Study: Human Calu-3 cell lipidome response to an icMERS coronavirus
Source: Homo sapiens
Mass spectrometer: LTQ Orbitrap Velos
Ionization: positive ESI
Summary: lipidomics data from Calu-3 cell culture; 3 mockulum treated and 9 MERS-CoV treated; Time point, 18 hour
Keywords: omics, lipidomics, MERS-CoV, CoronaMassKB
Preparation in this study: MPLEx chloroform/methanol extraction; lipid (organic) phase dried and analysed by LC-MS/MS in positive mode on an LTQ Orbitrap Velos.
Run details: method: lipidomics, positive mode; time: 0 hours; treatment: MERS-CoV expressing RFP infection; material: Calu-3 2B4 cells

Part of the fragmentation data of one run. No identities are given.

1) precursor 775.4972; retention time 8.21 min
mz,intensity
398.2531,59
399.2495,100
400.2056,59

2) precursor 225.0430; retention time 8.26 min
mz,intensity
100.0511,21
105.0296,5
109.0641,6
111.1238,4
123.0827,7
132.9557,4
137.1053,4
143.0557,5
147.1586,4
149.1304,11
155.0666,5
165.2140,8
167.1967,8
179.1280,16
183.1577,5
189.1745,16
193.1671,7
197.1152,9
207.1353,100
208.0545,4
209.0226,20
211.0594,4

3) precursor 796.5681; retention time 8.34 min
mz,intensity
296.3287,23
345.3963,38
420.7319,23
529.5452,38
594.0820,25
642.1584,31
649.8506,36
669.5803,24
670.3134,25
679.3939,100
691.4703,32
698.3989,26
699.9964,34
711.4534,72
716.7494,25
738.2201,63
752.9908,43
778.3694,51
779.4708,50
780.7582,51
787.1810,76
788.0777,32

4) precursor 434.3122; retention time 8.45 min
mz,intensity
98.9839,14
160.8679,7
294.3051,7
296.7486,7
333.1438,9
350.2488,10
351.7222,7
376.2592,100
409.4981,8
411.8791,9
434.3131,46

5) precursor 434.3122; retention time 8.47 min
mz,intensity
210.9213,10
247.1450,7
269.1262,6
321.1652,23
323.0577,36
325.0061,16
334.3559,8
340.2465,5
349.2486,12
350.1241,6
353.2582,9
371.2271,15
374.1378,8
375.3649,5
376.3217,100
377.3532,10
389.3701,9
391.0392,9
398.0865,6
416.2775,48
417.2766,33
425.4035,10

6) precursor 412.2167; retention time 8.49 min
mz,intensity
328.1593,1
329.1419,1
338.1431,1
394.2069,1
412.2177,100

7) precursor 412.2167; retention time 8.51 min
mz,intensity
311.2281,31
327.0154,15
329.2616,27
338.2353,17
351.1111,12
352.1246,15
376.0994,13
394.2198,100
395.2740,87

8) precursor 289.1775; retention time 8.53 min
mz,intensity
88.0544,6
89.1096,6
106.0309,30
107.0239,18
125.0884,7
138.0636,5
148.9991,19
150.0392,6
167.1180,8
189.1631,10
217.0983,13
227.2303,12
229.2337,7
230.1060,5
231.2143,10
233.2324,6
243.2234,8
245.2446,7
253.0732,5
261.1355,28
271.1539,100
272.1412,20

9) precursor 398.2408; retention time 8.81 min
mz,intensity
164.0098,1
164.8729,1
217.1085,2
259.1091,1
267.2307,1
287.2026,1
299.2387,1
310.0743,1
313.1437,1
323.9789,3
335.2918,4
338.2757,1
340.2794,2
353.2539,12
362.3007,1
363.3140,1
366.2213,3
380.3236,10
381.3091,7
382.1358,1
387.0653,1
398.2428,100

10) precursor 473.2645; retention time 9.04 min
mz,intensity
222.0917,11
251.0849,11
292.0712,14
313.1199,16
339.3537,12
340.9386,12
361.0041,11
371.2726,13
375.3241,10
388.7761,18
389.4039,12
391.0305,12
411.1046,26
413.2364,38
415.1384,12
417.4221,37
428.4091,17
430.3345,16
442.7968,10
455.2143,100
456.2294,52
473.2631,42

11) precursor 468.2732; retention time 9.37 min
mz,intensity
171.1382,48
294.0777,26
309.0856,29
321.2211,21
328.8399,24
365.3133,52
379.4332,26
381.1940,19
383.1608,23
384.1619,21
408.2680,36
409.2157,45
410.3310,87
423.4229,78
424.7833,34
429.0576,28
433.2674,39
438.0222,25
450.4473,88
451.2412,100
459.1336,35
460.0033,19

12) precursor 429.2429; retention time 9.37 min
mz,intensity
94.9156,3
98.9838,32
107.8641,2
109.0198,2
121.0023,2
128.9529,5
138.8664,3
149.0446,3
150.9943,2
180.8043,3
208.9530,20
273.7823,2
293.0214,3
318.9211,3
341.0174,19
353.1709,2
359.0286,16
370.9604,5
371.9583,3
412.2172,100
414.4648,2

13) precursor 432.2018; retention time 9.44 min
mz,intensity
98.9839,23
108.1094,1
128.9531,3
191.1535,1
208.9525,4
210.9503,5
246.7809,1
260.1037,1
260.8094,1
265.9143,1
358.8224,1
414.3569,1
432.2023,100

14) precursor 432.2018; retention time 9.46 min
mz,intensity
209.0613,23
210.9702,14
242.1677,7
281.2107,6
318.9900,18
319.8574,10
320.8618,100
321.6666,16
322.9400,63
329.0634,7
334.1888,6
344.0767,9
346.9755,19
369.1792,8
372.1792,9
374.9212,5
387.2663,41
397.2190,9
411.7838,6
414.3401,16
415.3300,74
424.2681,6

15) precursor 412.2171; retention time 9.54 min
mz,intensity
123.1043,12
209.2129,15
258.0132,15
258.7347,17
271.2869,23
290.3553,14
301.2069,33
309.1155,9
326.9471,26
329.2617,21
336.3177,12
338.3115,30
349.3565,24
351.3505,59
353.6587,12
376.4326,33
377.3958,20
381.2635,11
382.3798,20
387.1602,15
394.3153,100
395.3786,99

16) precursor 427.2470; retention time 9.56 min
mz,intensity
110.8608,8
128.9489,26
185.0892,21
195.1486,8
246.1649,4
269.1284,100
287.1314,36
295.1315,7
297.1611,10
313.2391,5
315.2610,34
343.0145,4
353.0524,5
367.2295,7
368.9734,17
382.3002,7
384.1334,5
391.0786,6
392.1472,4
399.2940,4
409.3220,28
410.2202,81

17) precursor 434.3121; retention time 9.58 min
mz,intensity
207.0140,12
266.1841,12
321.1090,60
321.9707,16
323.0396,100
324.1428,14
325.1017,14
333.3413,10
347.2745,20
349.0517,15
350.1510,10
370.3720,12
375.0907,14
376.3540,43
389.4124,34
390.2853,15
390.9701,27
402.3957,14
406.1764,13
416.3889,59
417.3853,12
425.4244,12

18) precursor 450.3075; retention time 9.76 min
mz,intensity
112.9627,4
273.2094,7
298.1682,7
311.2975,4
322.2698,4
339.1516,5
347.3084,4
364.9745,11
377.3261,11
392.2399,100
393.3865,8
404.4536,16
405.3432,74
407.2794,7
414.4488,4
415.3361,8
418.2568,6
422.4446,6
427.1936,4
432.4373,25
433.3327,16
442.1112,9

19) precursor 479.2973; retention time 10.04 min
mz,intensity
307.3261,4
380.3779,5
392.3323,100
393.4732,7
394.0985,4
407.1992,3
408.3110,3
416.8036,4
419.5162,4
420.1706,3
421.1813,8
422.1987,5
434.3001,14
435.2009,4
436.1841,4
443.3320,5
449.3624,4
456.4941,3
460.8503,10
461.4985,29
462.4077,6
470.4151,4

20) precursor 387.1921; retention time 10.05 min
mz,intensity
128.9535,7
175.0141,6
183.9365,2
275.0670,9
331.1299,100
345.6783,3
368.1648,3
387.1865,11

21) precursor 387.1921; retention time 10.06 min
mz,intensity
169.0628,2
181.2018,3
227.1010,3
229.1792,3
239.1472,2
241.1129,3
255.1860,3
265.2886,4
271.3241,4
303.0868,3
313.2948,2
315.1016,2
327.1872,6
329.0858,7
331.1432,100
331.8594,2
341.3315,2
351.3487,5
352.4066,2
364.1284,2
369.2654,32
370.3453,5

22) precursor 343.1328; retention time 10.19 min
mz,intensity
77.0471,2
104.9784,44
139.0563,2
149.0332,2
195.1801,1
201.1751,2
209.1270,1
221.1202,48
223.0481,100
223.7956,3
225.1562,1
239.1724,1
240.1974,2
243.1057,2
263.1834,2
283.1978,4
287.0901,2
297.2480,5
298.3316,9
299.2133,1
307.2847,2
325.2163,8

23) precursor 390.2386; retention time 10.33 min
mz,intensity
223.2099,4
289.3258,3
304.9495,2
306.2028,100
307.2015,21
308.3074,1
327.2081,2
334.3691,1
345.8442,2
362.2429,4
372.2589,9
373.2758,3
390.2431,46

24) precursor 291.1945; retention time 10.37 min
mz,intensity
123.0986,21
137.0366,18
149.0702,13
151.1223,18
169.1509,29
179.0405,11
189.1809,12
190.0691,18
206.8943,18
215.1446,8
217.0877,35
221.2419,12
231.1299,12
233.1559,11
235.1783,22
245.2010,12
249.1683,8
255.2137,9
259.1970,7
263.2389,17
273.2512,100
274.1291,15

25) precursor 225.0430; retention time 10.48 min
mz,intensity
83.0549,4
95.0294,8
97.0702,3
105.0563,15
109.0668,6
111.1092,8
123.0434,17
137.0777,10
149.0998,3
151.1298,12
155.0351,4
163.1851,4
165.1167,6
167.0720,8
169.0787,7
179.1299,8
183.1318,3
189.0891,30
197.0663,5
207.1887,100
208.8958,46
211.0384,4

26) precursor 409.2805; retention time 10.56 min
mz,intensity
149.1271,9
155.0804,4
168.9756,7
187.0943,14
237.1392,4
271.3090,5
277.2607,7
319.3310,9
323.9294,4
325.3777,6
332.1811,4
335.1742,4
345.6694,11
349.3073,15
351.2550,6
361.4170,4
363.2722,15
365.4424,6
366.2030,7
377.4315,11
391.3320,100
392.4135,21

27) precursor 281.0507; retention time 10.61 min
mz,intensity
105.0087,10
109.0819,5
123.0044,10
127.0684,4
137.1111,4
139.1362,5
149.1128,3
151.0620,5
161.0294,65
169.1280,4
175.2044,5
183.2092,6
207.1582,11
211.2586,4
221.1305,13
223.1726,14
225.2421,6
239.1840,4
245.2425,28
253.3036,8
263.1653,100
264.2224,4

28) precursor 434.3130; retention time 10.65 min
mz,intensity
296.2936,18
321.0616,66
321.9027,13
322.9566,99
323.8087,17
324.9165,19
332.2774,15
346.2754,13
349.3821,26
350.2292,51
373.2319,13
374.2256,22
376.3309,25
377.2623,18
389.2345,13
390.3577,20
391.1491,14
392.2798,17
393.1466,38
416.2870,100
417.3502,66
425.6654,18

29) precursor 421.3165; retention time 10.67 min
mz,intensity
319.1721,58
320.1238,1
337.2727,12
361.2426,1
375.3380,5
376.2654,100
377.2958,2
403.2612,5
404.2966,1

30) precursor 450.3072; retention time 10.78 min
mz,intensity
211.1073,7
219.0432,8
269.0864,4
280.1776,5
347.0055,5
363.3777,7
365.1029,6
369.1007,4
388.7042,7
390.1284,16
391.2988,19
392.2925,100
393.3036,5
394.1020,4
405.3594,11
407.1892,9
408.3415,8
415.4652,8
432.3954,26
433.3348,25
434.0754,5
442.2769,6

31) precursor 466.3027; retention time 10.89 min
mz,intensity
128.9531,1
164.9208,1
183.0111,1
235.1192,14
236.1274,6
253.1296,4
263.1150,3
291.1943,100
315.8369,1
319.1764,29
320.1844,9
337.1870,68
375.2514,50
421.2450,5

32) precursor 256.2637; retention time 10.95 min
mz,intensity
123.1503,8
137.9425,12
147.1284,10
150.9582,10
157.0459,9
163.2047,7
180.1113,7
181.1551,8
185.9839,8
189.1879,7
195.1729,16
196.2347,39
199.1665,11
201.0807,8
210.2285,9
212.0381,9
220.1970,22
224.1033,7
228.1718,21
229.1969,24
238.1690,100
239.1764,61

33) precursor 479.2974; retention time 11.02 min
mz,intensity
206.9518,16
241.1333,16
306.9733,29
361.3199,12
367.2327,33
392.2530,100
393.9930,22
395.0841,20
405.4980,11
417.1788,13
419.3669,44
420.1326,19
421.2402,24
423.2498,11
434.2821,84
435.2372,20
457.2967,15
458.4251,19
461.2183,98
462.2773,66
470.7842,33
471.4014,12

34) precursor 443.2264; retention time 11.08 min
mz,intensity
108.0629,13
149.0262,11
178.9149,14
197.0533,11
233.0648,22
269.1450,18
321.2330,13
323.2200,27
325.2816,11
343.3052,45
358.2149,17
359.1351,41
361.1634,12
377.4182,20
382.9468,30
385.0818,68
386.2220,13
397.1882,29
399.1697,25
407.3745,13
425.4160,100
426.3692,85

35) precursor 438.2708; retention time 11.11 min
mz,intensity
123.0510,8
209.1475,8
215.2125,6
327.2386,11
337.2369,6
341.2002,10
355.1757,9
377.4651,9
379.2597,19
380.0593,16
383.2018,33
393.3181,12
394.2559,72
396.9619,19
398.0801,6
403.4197,13
407.2483,8
411.3407,13
413.0875,7
421.2974,100
422.3049,88
425.0392,11

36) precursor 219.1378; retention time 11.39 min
mz,intensity
83.0195,5
88.0161,2
88.9287,8
111.0055,5
117.0092,3
123.0677,5
134.9590,51
136.0576,3
136.9713,6
145.0547,38
149.0372,81
159.0558,18
159.9354,5
161.0325,19
163.0484,32
164.0617,8
175.0235,11
177.0091,54
191.0988,20
201.1100,100
201.9363,12
219.1404,98

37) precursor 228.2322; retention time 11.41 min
mz,intensity
56.9706,7
71.0462,4
100.0113,9
111.9369,9
116.1018,5
124.0368,4
125.0019,5
126.9958,4
127.9390,11
133.0997,5
163.1331,7
167.0156,4
170.0698,14
171.1967,12
175.1594,46
183.0823,4
191.1043,6
192.1004,31
193.1729,16
200.1197,8
210.1295,100
211.1371,42

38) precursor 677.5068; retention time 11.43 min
mz,intensity
139.9269,3
361.3484,2
426.3052,6
433.4505,3
445.4135,2
460.4300,2
474.5422,15
490.3572,2
533.4468,2
538.4938,100
539.3955,5
556.6544,6
564.6873,3
565.4154,48
566.5044,2
572.5422,19
587.5230,3
614.4875,3
630.6037,14
643.6111,14
645.5823,12
659.7369,2

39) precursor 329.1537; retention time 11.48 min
mz,intensity
105.0304,1
174.9152,3
197.0800,3
207.1297,2
209.0713,100
229.1091,1
245.0361,3
251.0165,6
253.0203,14
255.2197,2
269.2455,2
293.2013,2
301.1736,2
311.1953,12
312.2173,2

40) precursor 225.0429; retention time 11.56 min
mz,intensity
71.1025,7
81.0562,5
95.1194,5
104.9840,72
123.1266,34
125.0539,6
137.1241,15
141.1866,13
149.0447,16
151.0899,15
155.0758,9
165.2000,8
167.1686,20
169.1363,20
179.1900,25
183.2109,6
189.2274,8
207.1590,100
208.2603,5
208.9875,22
210.1319,7
211.0916,8

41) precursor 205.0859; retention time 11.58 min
mz,intensity
94.9719,7
107.1306,7
109.0848,13
116.0046,6
119.0508,2
123.0666,5
124.9756,3
131.0174,2
135.0609,63
136.1082,7
137.1214,5
146.9642,7
149.1452,69
161.1132,4
163.1044,100
164.9565,4
177.1210,32
187.1474,92
188.2217,12
189.1186,5
200.9832,4
203.0738,13

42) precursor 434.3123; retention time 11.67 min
mz,intensity
171.1987,15
210.9361,15
290.1934,17
293.2168,15
303.3042,19
320.9084,64
321.9411,26
322.9777,71
324.0293,26
324.9570,16
348.9453,17
360.3382,14
361.3543,25
371.3265,31
374.2388,24
375.2044,25
376.3582,57
377.1173,17
389.1795,15
390.9573,30
416.2652,76
417.2440,100

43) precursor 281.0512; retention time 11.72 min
mz,intensity
113.0349,2
121.0985,3
123.0560,5
125.1601,2
149.0848,3
165.0830,3
181.1131,3
189.1979,2
193.1811,2
197.0606,3
205.1968,3
219.1864,2
221.2022,6
223.1591,2
225.1385,3
235.2007,7
237.1612,2
245.2578,18
249.2586,3
252.9341,2
263.2075,100
264.2549,4

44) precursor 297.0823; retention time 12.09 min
mz,intensity
109.1133,3
113.1456,2
134.9993,3
139.0318,2
140.0493,5
163.1371,2
165.1688,3
193.2141,3
205.0567,2
209.2327,3
219.0803,11
223.1837,6
233.2398,5
237.1689,4
243.1946,3
251.2289,8
253.1720,2
255.2215,3
261.2586,9
279.2038,95
280.2316,5
281.0379,100

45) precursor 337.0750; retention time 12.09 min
mz,intensity
91.0538,5
95.0850,2
96.9638,1
109.1012,3
123.1172,3
149.0611,2
178.8303,1
191.1797,2
222.9896,1
231.0805,2
250.1719,1
319.2614,2
328.8695,2
337.0747,100

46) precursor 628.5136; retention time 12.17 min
mz,intensity
140.0583,4
199.1187,1
377.2137,2
453.3772,1
474.4514,5
489.4837,23
490.5150,4
515.4731,4
516.4360,100
517.4440,18
525.4180,2
527.3089,3
528.3026,2
542.7256,2
556.5627,1
570.3430,1
610.3300,2
611.4949,5
620.1535,1

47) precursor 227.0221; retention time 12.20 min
mz,intensity
57.0485,2
70.9889,2
97.1325,3
99.0937,4
111.0653,7
123.0452,4
125.1009,10
139.0421,2
141.1527,4
153.0455,5
165.1634,4
167.1318,7
169.0639,13
171.1352,6
181.2232,39
183.2320,3
185.0475,2
195.1976,2
199.1169,8
209.1342,100
210.0265,6
224.1193,2

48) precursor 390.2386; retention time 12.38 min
mz,intensity
223.0984,4
306.1883,100
307.1597,19
362.2825,5
372.2788,2

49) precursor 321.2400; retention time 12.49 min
mz,intensity
134.9542,5
139.1380,6
149.1204,8
165.1658,7
195.0641,7
205.1707,6
207.1771,7
209.0607,7
211.1190,8
233.1938,8
235.1317,20
237.2556,6
245.2725,6
261.0680,12
262.3130,7
263.2359,15
275.2559,7
276.0128,5
279.1754,7
285.2737,13
303.2061,100
304.2529,24

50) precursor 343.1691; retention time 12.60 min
mz,intensity
104.9725,12
122.9961,6
133.0376,7
143.1474,5
177.1704,6
196.9084,6
216.0181,5
219.0224,10
221.1731,11
223.2444,46
243.1611,14
253.2866,7
254.8775,8
274.8434,9
277.1860,7
283.2108,5
287.1694,16
299.2266,15
301.0125,5
312.9897,8
325.2096,100
326.2849,13

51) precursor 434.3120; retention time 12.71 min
mz,intensity
212.9969,18
321.0423,35
322.0893,22
322.9210,74
324.0139,15
324.9270,35
331.2506,11
334.2736,14
349.0094,17
350.0562,15
371.3907,10
373.2658,15
374.0390,23
375.1083,18
376.3586,100
377.0721,27
388.4308,12
390.9320,21
393.3182,9
398.3998,19
416.3600,47
417.3016,41

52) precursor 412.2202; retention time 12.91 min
mz,intensity
313.2422,8
314.1135,1
326.9141,4
328.2000,2
349.2238,2
352.0659,1
353.1929,1
355.1275,37
356.1495,100
357.1901,13
366.4000,2
367.3566,8
369.1085,12
370.3622,1
394.2763,6
395.3530,8
403.8211,2

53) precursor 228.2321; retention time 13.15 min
mz,intensity
57.0603,7
84.9705,7
97.0527,19
112.9981,7
115.1463,11
138.8511,10
142.0830,7
145.0260,10
164.9374,8
168.0847,10
168.9358,9
170.2061,11
171.0869,9
182.2029,42
184.8066,24
186.1196,24
187.1738,10
193.1205,40
196.1670,17
200.1600,11
210.1619,80
211.1190,100

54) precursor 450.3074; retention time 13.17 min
mz,intensity
279.2166,6
310.3683,9
345.0099,4
347.2940,5
361.2060,9
365.1324,23
365.9848,7
369.1598,5
376.1281,4
379.9185,4
390.2365,4
391.3000,18
392.3987,100
405.4883,13
406.2467,4
414.7544,6
415.5031,7
420.4565,4
432.3267,45
433.4086,8
434.1215,4
437.0874,4

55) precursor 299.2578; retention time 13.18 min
mz,intensity
101.0119,13
105.0335,21
135.0807,27
146.0513,14
148.9943,14
181.0653,18
187.1116,32
199.0732,27
203.0845,48
211.0590,17
215.1059,43
215.1433,100
221.0962,87
229.1259,17
243.1381,47
257.2654,20
271.2065,44
281.1330,45

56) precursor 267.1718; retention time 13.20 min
mz,intensity
95.0853,3
97.0659,1
98.9839,100
109.1008,4
111.0842,1
111.0899,1
121.1014,3
123.1167,4
136.0621,3
151.1478,2
155.0467,5
169.0855,3
206.9756,2
209.1902,5
224.9789,41
225.2210,4
227.9260,8
237.9218,4
249.1805,3
252.1107,2
256.8958,1

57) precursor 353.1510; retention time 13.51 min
mz,intensity
128.9539,15
268.8945,7
292.7597,4
295.1792,4
330.8034,3
335.1956,4
335.2922,3
353.1512,100

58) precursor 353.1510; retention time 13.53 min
mz,intensity
140.0993,5
191.1942,6
195.0646,5
207.0548,10
230.2030,6
231.1089,17
233.1642,9
247.0610,7
251.1940,7
269.0875,12
271.0411,5
278.3163,5
279.2663,9
291.2961,5
293.1627,13
295.2327,13
307.2355,6
317.3179,11
321.3374,8
325.2571,7
335.2231,100
336.3442,20

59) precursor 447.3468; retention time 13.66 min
mz,intensity
85.0744,23
99.0602,10
128.0139,6
141.0375,71
207.1797,8
289.1427,100
307.2368,30
317.1924,5
344.1898,8
354.2796,8
359.4263,11
362.9694,13
387.1941,10
389.0231,5
401.3062,9
402.4184,8
405.2337,12
412.3821,11
417.1684,5
429.3149,42
430.1294,24
431.1049,60

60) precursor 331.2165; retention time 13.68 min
mz,intensity
148.9822,9
176.8974,12
203.0180,12
211.0766,13
217.1193,19
247.0970,19
252.9584,50
255.0544,29
259.1890,8
271.2043,22
273.2427,25
275.1435,16
285.1638,17
287.1469,16
288.2819,9
289.2265,10
295.2002,54
299.2830,8
303.2793,19
313.1993,100
314.1403,24
322.3094,11

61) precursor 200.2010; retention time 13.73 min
mz,intensity
102.0909,1
200.2010,100

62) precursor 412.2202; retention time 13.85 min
mz,intensity
257.0895,4
313.1522,20
328.1638,2
355.1503,100
356.1579,76
369.2151,4
412.2203,75

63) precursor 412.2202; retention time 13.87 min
mz,intensity
313.2666,7
328.1921,1
355.1912,30
356.1784,100
357.1219,9
369.2712,15
370.3196,2
394.3881,4
395.2910,4
